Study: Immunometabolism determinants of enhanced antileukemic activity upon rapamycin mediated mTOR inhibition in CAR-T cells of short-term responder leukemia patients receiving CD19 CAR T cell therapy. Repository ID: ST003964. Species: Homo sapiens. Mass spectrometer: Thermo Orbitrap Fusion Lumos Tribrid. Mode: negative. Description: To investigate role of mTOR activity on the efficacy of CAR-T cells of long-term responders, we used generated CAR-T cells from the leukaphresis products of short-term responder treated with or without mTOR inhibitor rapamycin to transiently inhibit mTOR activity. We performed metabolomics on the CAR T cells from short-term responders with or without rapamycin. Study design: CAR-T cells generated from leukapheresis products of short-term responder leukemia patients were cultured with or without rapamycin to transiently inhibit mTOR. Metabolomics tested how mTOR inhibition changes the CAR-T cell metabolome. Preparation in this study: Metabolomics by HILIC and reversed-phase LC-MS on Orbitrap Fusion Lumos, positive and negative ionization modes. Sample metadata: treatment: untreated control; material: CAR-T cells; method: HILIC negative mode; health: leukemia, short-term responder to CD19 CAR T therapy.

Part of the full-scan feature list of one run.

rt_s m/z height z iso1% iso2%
762 532.841 1.8e5 - - -
762 296.870 6.2e4 - - -
762 444.820 5.7e4 - - -
762 274.105 1.1e5 - - -
762 195.031 4.6e4 - - -
762 166.994 4.4e4 - - -
763 155.002 5.6e5 - - -
763 357.000 1.8e5 1 8 -
763 252.952 1.4e5 - - -
763 96.966 1.4e5 - - -
763 195.035 1.2e5 - - -
763 325.035 1.2e5 - - -
763 456.847 1.1e5 - - -
763 175.947 6.2e4 - - -
763 554.824 5.0e4 - - -
764 450.830 8.1e4 - - -
764 312.919 5.6e4 - - -
764 232.952 5.4e4 - - -
764 378.982 4.7e4 - - -
764 202.939 4.1e4 - - -
765 115.040 2.2e5 - - -
765 302.534 6.4e4 - - -
765 131.083 2.8e5 - - -
766 218.031 4.5e4 - - -
767 586.995 6.2e4 - - -
768 304.079 4.8e4 - - -
768 413.023 4.7e4 - - -
768 131.083 4.0e5 - - -
768 132.030 3.4e5 - - -
768 271.081 2.5e5 - - -
768 198.983 2.2e5 - - -
768 289.033 2.2e5 - - -
768 467.036 1.8e5 1 8 -
768 391.041 1.2e5 - - -
768 234.914 1.1e5 - - -
768 445.054 1.1e5 - - -
768 255.108 1.0e5 - - -
768 489.018 9.1e4 - - -
768 265.929 8.7e4 - - -
768 369.059 8.6e4 - - -
